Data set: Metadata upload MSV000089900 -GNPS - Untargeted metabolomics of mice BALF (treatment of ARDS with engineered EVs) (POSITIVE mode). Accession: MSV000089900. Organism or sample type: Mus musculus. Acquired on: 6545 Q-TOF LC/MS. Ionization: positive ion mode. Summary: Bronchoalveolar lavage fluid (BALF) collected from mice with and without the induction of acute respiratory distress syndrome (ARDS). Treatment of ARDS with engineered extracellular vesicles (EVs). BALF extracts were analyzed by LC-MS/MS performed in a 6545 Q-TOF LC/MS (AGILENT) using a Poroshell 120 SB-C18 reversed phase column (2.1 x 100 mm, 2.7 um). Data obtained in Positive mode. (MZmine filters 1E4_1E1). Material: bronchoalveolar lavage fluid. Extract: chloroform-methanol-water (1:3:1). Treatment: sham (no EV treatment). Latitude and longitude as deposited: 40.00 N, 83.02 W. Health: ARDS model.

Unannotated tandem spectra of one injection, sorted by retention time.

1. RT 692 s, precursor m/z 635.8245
81.0333 2
81.0690 1
91.0546 2
97.0667 2
125.0574 2
189.0448 3
233.0697 11
277.0956 6
303.1096 3
321.1224 2
480.2460 3
480.7392 1
502.2549 2
546.7809 2
568.2925 3
590.3050 11
590.8071 5
612.3196 100
612.8207 76
612.9339 2
613.3214 24
613.8168 1

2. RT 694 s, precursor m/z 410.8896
73.0643 4
86.9994 4
89.0602 32
111.0419 15
133.0505 10
133.0823 13
155.0659 13
162.9970 8
177.0534 3
195.0614 12
199.0922 8
209.1598 7
217.0413 4
221.1078 10
236.1035 5
263.1100 6
268.2126 9
307.1439 4
339.1575 6
369.1423 9
391.1855 13
410.8893 100

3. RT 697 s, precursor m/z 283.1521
89.0569 19
139.0624 35
173.9652 5
194.9447 26
200.9754 19
204.8997 13
204.9945 11
215.9398 22
218.8900 16
224.0558 6
232.9540 25
232.9970 2
237.0937 6
246.8649 18
246.9219 14
247.0350 33
247.1072 3
248.9677 13
250.9294 3
251.1268 100
263.1126 6
264.9484 11

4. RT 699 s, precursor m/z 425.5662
89.0567 55
90.0627 14
107.0073 26
111.0426 100
127.0308 14
175.0589 11
177.1147 15
195.0570 22
263.1151 35
264.1073 20
325.8382 8
352.8654 21
377.3987 8
410.7769 39

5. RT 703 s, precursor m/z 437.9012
67.0155 4
68.0205 1
73.0657 1
89.0596 7
131.0516 1
131.0664 1
133.0852 3
144.0775 2
166.0873 1
175.0571 1
177.1111 1
188.0924 1
196.0879 1
199.0945 1
205.0909 1
221.1374 1
262.1281 1
344.1789 1
365.1501 1
423.2249 4
423.8909 1
437.9005 100

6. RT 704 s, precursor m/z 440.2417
67.0128 1
89.0593 5
111.0422 16
123.0502 5
123.0709 1
133.0525 2
133.0819 3
175.0549 4
188.1086 2
195.0600 5
196.0647 2
219.0796 2
265.0970 3
325.1281 2
349.1678 1
395.8691 2
396.2059 1
397.2253 4
410.8814 2
435.2146 1
440.2401 100

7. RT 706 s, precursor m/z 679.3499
100.9929 1
524.7745 1
592.3596 1
656.3466 21
656.4697 1
656.8470 11
657.3455 1
679.3499 100

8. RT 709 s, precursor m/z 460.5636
195.0594 2
232.0765 2
233.7592 3
438.8940 1
439.9260 7
440.2693 5
445.2303 7
445.2679 3
445.4023 4
451.6577 2
458.2092 1
460.5648 100

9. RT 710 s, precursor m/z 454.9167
67.0128 3
89.0280 2
89.0596 2
110.0408 3
111.0410 5
132.0906 1
133.0859 4
144.0774 3
151.0325 1
175.0532 2
177.1147 1
179.1227 2
188.1048 2
195.0618 3
199.0901 2
248.0972 1
263.1076 1
399.3157 2
419.3990 1
437.8940 1
439.8976 3
454.9144 100

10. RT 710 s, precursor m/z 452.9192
67.0166 30
89.0602 100
111.0425 10
133.0863 56
144.0802 25
152.0573 11
166.0874 14
177.1131 29
183.0796 11
188.1028 10
189.0436 13
205.0900 14
210.1077 12
218.0978 16
262.1328 13
265.1628 13
277.0965 12
307.1566 13
310.1852 10
315.1772 9
329.1677 13
437.8983 38

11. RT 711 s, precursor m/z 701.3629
470.8562 1
499.3035 1
526.6562 2
656.3541 1
670.9310 1
678.3564 17
678.8618 5
679.3661 2
699.5290 1
701.3620 100

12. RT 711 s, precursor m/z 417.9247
89.0595 1
97.9205 1
113.0625 1
133.0898 1
199.1267 2
200.1323 1
221.1354 3
243.1527 9
243.8729 1
265.1656 6
287.1752 2
309.1818 1
353.2114 4
386.0769 1
415.2533 1
417.9244 100

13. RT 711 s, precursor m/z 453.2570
67.0146 24
73.0641 9
89.0600 100
100.9908 6
111.0413 15
133.0866 40
144.0777 6
166.0900 16
177.1111 17
188.1079 5
218.0985 7
221.1401 10
233.0692 19
254.1431 5
259.0860 5
262.1290 9
277.0993 8
319.1601 6
423.2187 6
437.9055 13
438.2350 14
439.2386 7

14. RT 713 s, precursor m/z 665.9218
109.0636 1
177.1086 2
243.1521 2
244.8400 2
246.1363 1
265.1422 2
309.1926 3
322.1813 1
333.2047 1
433.7498 2
588.8326 4
606.4273 3
650.1310 4
652.8083 4
652.8700 1
656.9133 3
657.4149 1
662.0099 3
663.7819 4
663.9908 1
664.3676 4
665.9229 100

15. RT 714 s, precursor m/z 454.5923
67.0131 91
124.0814 64
133.0874 42
146.0932 90
155.0626 32
175.0495 53
199.0928 58
210.1126 98
223.1526 52
232.1283 93
243.1522 67
254.1387 68
255.1461 42
265.1649 72
287.1787 100
297.1609 50
393.2038 36
441.2708 30
447.9418 74
448.2436 73
448.2747 52
452.2544 51

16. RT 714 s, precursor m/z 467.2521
67.0160 4
89.0595 12
111.0411 2
133.0854 5
155.0976 1
175.0537 1
177.0597 1
177.1140 5
188.1039 1
221.1367 1
240.1095 1
284.1380 2
347.1387 1
347.1623 1
394.6957 1
403.1998 1
437.8885 1
449.0487 1
452.9088 1
453.2405 1
453.4400 1
467.2520 100

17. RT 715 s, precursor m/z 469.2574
299.0621 1
454.9037 1
469.2570 100

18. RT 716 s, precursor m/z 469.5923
89.0607 80
90.0621 21
111.0442 100
133.0864 32
155.0786 17
175.0925 18
177.0590 11
177.1100 26
189.0953 41
195.0622 33
199.0941 25
255.1643 17
307.1257 29
342.1588 37
411.2159 14
425.2216 39
430.9212 18
440.2744 16
443.5041 14
454.9146 30
455.2415 23

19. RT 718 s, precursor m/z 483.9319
188.1010 1
232.1337 1
462.2544 1
465.3223 1
466.1813 1
469.2508 1
476.5804 1
476.9223 1
478.9203 1
483.9325 100

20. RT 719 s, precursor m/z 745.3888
79.0537 2
117.0709 2
189.0424 2
233.0697 8
277.0924 4
281.1372 2
348.1620 2
476.7987 2
485.8116 2
590.3041 3
612.3184 2
625.3223 4
647.3394 2
656.3417 2
691.3828 2
700.3713 10
700.8654 4
713.3959 2
722.3852 100
722.8124 2
722.8881 71
723.3865 12

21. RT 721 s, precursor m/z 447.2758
102.0670 2
133.0855 2
177.1269 1
190.1252 2
199.1266 6
221.1406 5
243.1518 3
265.1661 8
287.6823 2
309.1927 1
310.1900 1
323.8654 2
353.2177 1
367.4513 1
415.2499 1
441.2748 1
447.2758 100

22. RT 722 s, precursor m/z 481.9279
58.9741 1
67.0159 5
89.0599 15
102.0681 1
118.0503 1
133.0849 6
134.0904 1
140.0263 2
144.0767 3
166.0869 2
177.1126 6
178.1150 1
196.0826 1
218.0992 1
227.1762 1
277.0989 1
309.6641 1
329.1637 1
467.2457 5
467.9210 1
472.3042 1
481.9284 100

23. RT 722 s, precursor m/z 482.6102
67.0163 21
89.0602 100
124.0793 6
131.0681 6
133.0862 51
144.0771 19
145.0164 9
166.0900 19
177.0793 6
177.1130 16
188.1053 7
210.2153 6
218.0953 9
221.1383 13
233.0682 8
259.1168 10
263.1075 6
277.0937 8
375.2028 7
424.2322 7
467.2494 7
468.2405 6

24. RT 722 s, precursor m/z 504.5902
438.0609 1
460.0020 1
472.9978 2
480.8055 2
489.2535 21
489.5868 11
489.9255 3
490.0399 1
490.2569 1
493.4234 1
497.2964 3
498.5851 2
501.9594 1
504.5902 100

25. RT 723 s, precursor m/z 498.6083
382.1836 1
483.9235 1
492.2847 1
498.6086 100

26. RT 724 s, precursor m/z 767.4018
153.0853 1
223.1326 1
321.1159 1
640.2695 1
692.1320 1
728.9578 1
739.7915 3
744.3947 15
744.8994 9
745.5058 1
764.7380 3
764.8447 1
764.8791 1
765.0800 3
765.4257 1
765.8096 3
767.4004 100

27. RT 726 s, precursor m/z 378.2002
233.7915 1
293.9383 1
315.8342 1
317.2250 1
347.1853 2
367.4542 2
373.8831 1
378.1990 100

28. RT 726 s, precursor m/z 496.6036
67.0142 5
73.0654 3
87.0465 2
88.0458 1
89.0604 16
90.0653 2
111.0427 1
122.0634 1
133.0849 4
144.0769 5
166.0876 5
177.0858 1
177.1118 6
188.1051 2
192.0532 1
218.0989 2
384.1046 1
447.8794 1
467.2512 2
481.9291 1
482.2598 3
496.6026 100

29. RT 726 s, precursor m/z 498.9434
67.0143 1
74.0284 1
89.0589 3
111.0396 2
133.0874 4
134.0515 1
215.1476 1
221.1373 1
425.7025 2
462.7762 1
476.8185 1
484.9239 1
498.9438 100

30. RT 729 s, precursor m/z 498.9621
89.0598 2
113.0594 1
131.0789 1
133.0841 2
177.1115 4
188.1035 1
221.1357 1
243.1586 1
254.1418 1
301.8433 1
309.1872 1
331.2067 1
345.8761 1
363.6947 1
498.9615 100
